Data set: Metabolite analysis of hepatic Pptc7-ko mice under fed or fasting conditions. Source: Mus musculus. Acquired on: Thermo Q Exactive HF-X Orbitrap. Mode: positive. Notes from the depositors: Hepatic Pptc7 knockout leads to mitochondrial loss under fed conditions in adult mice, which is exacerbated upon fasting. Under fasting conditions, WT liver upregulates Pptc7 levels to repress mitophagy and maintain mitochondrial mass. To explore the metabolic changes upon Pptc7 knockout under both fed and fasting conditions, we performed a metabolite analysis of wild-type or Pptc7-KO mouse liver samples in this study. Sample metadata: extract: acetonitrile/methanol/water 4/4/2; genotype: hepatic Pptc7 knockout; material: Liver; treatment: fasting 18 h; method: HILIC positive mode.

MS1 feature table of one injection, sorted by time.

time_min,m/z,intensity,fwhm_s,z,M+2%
9.98,414.2484,1.1e6,4,1,-
9.98,315.1086,1.1e6,3,1,-
9.98,302.1420,9.7e5,3,1,-
9.98,114.0665,9.7e5,24,-,-
9.98,830.1282,6.8e5,3,1,-
9.98,117.0661,4.9e5,3,-,-
9.98,922.2584,4.4e5,4,1,-
9.98,174.0873,4.3e5,4,-,-
9.98,84.0814,4.0e5,5,-,-
9.98,120.0478,3.4e5,20,-,-
9.98,406.1318,2.9e5,4,-,-
9.98,392.1484,2.6e5,5,-,-
9.99,136.0618,3.1e6,6,1,32
9.99,211.1052,8.3e5,4,1,-
9.99,100.0762,7.0e5,5,-,-
9.99,610.0923,4.1e5,4,1,-
9.99,445.1387,2.7e5,5,-,-
9.99,128.0706,2.4e5,8,-,-
10.00,100.0874,6.8e5,34,-,-
10.00,183.0434,4.2e5,4,-,-
10.00,220.1179,3.4e5,6,-,-
10.01,105.0427,1.7e6,6,-,-
10.01,232.1542,7.6e5,6,1,-
10.01,120.0809,2.9e5,19,-,-
10.01,97.0765,2.7e5,38,-,-
10.03,147.0474,2.5e6,6,1,6
10.03,143.0484,1.1e6,2,-,-
10.03,129.1023,3.3e5,34,-,-
10.04,164.0739,3.2e6,6,1,5
10.04,190.1186,3.0e6,4,1,-
10.04,102.0918,1.9e6,6,-,-
10.04,169.9857,1.3e6,4,-,-
10.04,124.0871,8.1e5,39,-,-
10.04,368.0943,7.5e5,4,-,-
10.04,305.0469,3.6e5,4,-,-
10.04,211.0124,3.4e5,7,-,-
10.04,420.0146,3.2e5,2,-,-
10.05,246.0217,7.8e5,6,-,-
10.05,330.0098,3.6e5,9,-,-
10.05,894.2265,3.1e5,2,-,-
10.05,115.0870,2.9e5,8,-,-
10.05,210.0545,2.9e5,3,-,-
10.05,239.1057,2.8e5,3,-,-
10.06,127.0503,1.2e6,3,-,-
10.06,204.3112,1.1e6,4,-,-
10.06,144.0655,8.5e5,3,-,-
10.06,189.0306,7.4e5,9,-,-
10.06,413.9972,5.2e5,7,-,-
10.06,147.0222,5.1e5,3,-,-
10.06,400.0287,4.8e5,6,-,-
10.06,191.1024,4.1e5,2,-,-
10.06,476.2286,4.0e5,2,-,-
10.06,290.1595,2.9e5,3,-,-
10.07,398.0330,2.7e6,8,-,-
10.07,773.0770,2.5e6,8,1,-
10.07,134.0811,1.5e6,4,-,-
10.07,302.0870,7.1e5,4,-,-
10.07,163.9778,4.9e5,9,-,-
10.07,539.0219,3.0e5,5,-,-
10.08,183.0434,4.6e5,4,-,-
10.08,824.5920,3.4e5,3,-,-
10.10,126.1151,1.5e6,2,-,-
10.10,125.6765,1.2e6,6,-,-
10.10,126.3692,1.2e6,6,-,-
10.10,648.0622,6.8e5,7,-,-
10.10,80.9644,4.1e5,7,-,-
10.10,149.9997,3.9e5,8,-,-
10.10,90.0554,2.5e5,4,-,-
10.11,697.1004,6.2e5,4,-,-
10.11,823.1147,4.3e5,2,-,-
10.11,255.0283,3.1e5,3,-,-
10.11,130.0221,3.1e5,4,-,-
10.12,523.0479,3.1e6,8,1,21
10.12,518.0924,2.6e6,5,-,-
10.12,332.1450,9.7e5,3,-,-
10.12,688.5869,9.6e5,4,-,-
10.12,813.6029,9.2e5,4,2,-
10.12,393.0777,9.2e5,3,-,-
10.12,145.0443,8.5e5,7,-,-
10.12,775.0735,7.8e5,7,-,-
10.12,630.0741,7.5e5,4,-,-
10.12,938.6159,6.3e5,2,1,-
10.12,505.0579,5.2e5,4,-,-
10.12,884.6227,4.8e5,4,-,-
10.12,948.1294,4.7e5,4,-,-
10.12,168.0452,4.5e5,7,-,-
10.12,877.6092,4.4e5,3,-,-
10.12,822.1145,4.2e5,2,-,-
10.12,520.0894,3.1e5,4,-,-
10.13,204.3132,1.8e6,4,-,-
10.13,689.5864,6.9e5,4,-,-
10.13,149.0380,6.3e5,7,-,-
10.13,168.0479,4.9e5,5,-,-
10.13,769.1210,4.3e5,4,-,-
10.13,759.6089,3.2e5,3,-,-
10.13,947.1289,3.1e5,5,-,-
10.14,127.0190,2.9e6,7,-,-
10.14,273.0183,3.8e5,8,-,-
10.14,145.0525,3.0e5,6,-,-
10.15,144.0519,4.3e5,6,-,-
10.16,350.1015,1.5e6,4,-,-
10.16,788.1331,6.9e5,2,-,-
10.17,663.1186,1.8e6,3,-,-
10.17,407.2386,1.5e6,3,-,-
10.17,538.1039,6.2e5,2,-,-
10.17,266.0550,4.4e5,3,-,-
10.18,144.1019,2.0e6,11,-,-
10.18,168.0325,1.7e6,5,-,-
10.18,413.0893,1.4e6,4,-,-
10.18,560.0859,6.1e5,3,-,-
10.18,372.0832,5.6e5,2,-,-
10.18,866.1948,4.2e5,2,-,-
10.18,100.1122,4.1e5,10,-,-
10.18,202.6437,4.1e5,9,-,-
10.18,162.0760,3.6e5,6,-,-
10.18,704.1472,3.5e5,6,-,-
10.19,145.0495,2.9e6,10,-,-
10.19,204.8396,1.6e6,5,-,-
10.19,203.4105,1.5e6,5,-,-
10.19,367.1497,1.4e6,4,-,-
10.19,205.6186,4.0e5,3,-,-
10.19,138.0569,2.5e5,6,-,-
10.19,825.1697,2.4e5,2,-,-
10.20,575.1415,1.8e6,4,1,-
10.20,346.2223,1.6e6,6,1,-
10.20,596.0769,1.3e6,4,-,-
10.20,126.0551,1.1e6,11,-,-
10.20,282.1002,6.7e5,5,-,-
10.20,861.1612,6.4e5,3,-,-
10.20,378.1327,3.9e5,3,-,-
10.20,188.1027,3.3e5,5,-,-
10.20,597.1240,2.8e5,3,-,-
10.21,106.0866,2.6e6,3,-,-
10.21,252.0535,5.2e5,4,-,-
10.21,596.2157,3.2e5,3,-,-
10.22,259.0922,1.2e6,3,-,-
10.22,390.2482,6.9e5,4,-,-
10.22,113.1076,3.1e5,15,-,-
10.22,144.0655,2.7e5,7,-,-
10.23,247.8938,1.2e6,2,-,-
10.23,248.4007,1.1e6,5,-,-
10.23,332.0380,3.2e5,4,-,-
10.24,102.0553,6.1e5,4,-,-
10.24,189.0758,5.6e5,7,-,-
10.25,102.0917,1.9e6,9,-,-
10.25,165.0509,1.3e6,25,-,-
10.25,104.9927,1.3e6,22,-,-
10.25,74.0971,1.1e6,21,-,-
10.25,270.1311,9.7e5,5,-,-
10.25,542.0683,6.0e5,4,-,-
10.25,146.0188,5.3e5,21,-,-
10.25,247.1930,4.2e5,5,-,-
10.25,206.0774,2.8e5,6,-,-
10.25,176.1393,2.7e5,21,-,-
10.25,232.1543,2.7e5,3,-,-
10.25,681.4829,2.5e5,23,-,-
10.25,185.9598,2.4e5,6,-,-
10.27,134.1176,1.9e6,32,-,-
10.27,105.0427,1.3e6,12,-,-
10.27,169.9858,1.0e6,6,-,-
10.27,274.2739,6.9e5,61,-,-
10.28,852.1798,1.1e6,4,-,-
10.28,247.8957,6.3e5,3,-,-
10.28,222.0048,6.0e5,7,-,-
10.28,118.1229,5.4e5,31,-,-
10.28,90.0919,4.4e5,30,-,-
10.28,111.0556,3.1e5,17,-,-
10.28,186.9954,2.7e5,8,-,-
10.29,105.1107,1.8e6,25,-,-
10.29,86.0606,1.4e6,3,-,-
10.29,222.0548,1.1e6,17,-,-
10.29,225.2072,8.0e5,27,-,-
10.29,140.0019,5.9e5,24,-,-
10.29,680.4800,4.6e5,25,-,-
10.29,211.0123,3.1e5,10,-,-
10.30,664.4569,1.2e6,31,1,-
10.30,372.0835,8.8e5,4,-,-
10.30,72.0814,5.3e5,22,-,-
10.30,203.1392,3.6e5,4,-,-
10.30,139.1229,2.5e5,62,-,-
10.31,197.0896,1.1e6,5,-,-
10.31,119.0898,1.0e6,7,1,-
10.31,147.0764,4.9e5,4,-,-
10.31,114.0552,2.8e5,7,-,-
10.32,132.1020,3.2e6,7,1,-
10.32,688.1140,1.9e6,4,1,6
10.32,157.0608,1.9e6,8,1,-
10.32,360.2013,1.8e6,3,1,-
10.32,148.0967,1.2e6,7,-,-
10.32,70.0658,1.1e6,4,-,-
10.32,247.1288,8.2e5,5,-,-
10.32,245.1496,4.0e5,4,-,-
10.32,378.1506,4.0e5,5,-,-
10.32,382.1706,3.4e5,7,-,-
10.32,710.0958,3.4e5,4,-,-
10.32,704.0797,2.7e5,3,-,-
10.32,125.0711,2.7e5,7,-,-
10.32,267.0976,2.5e5,4,-,-
10.33,161.0920,9.9e5,4,-,-
10.33,664.1164,9.3e5,4,1,-
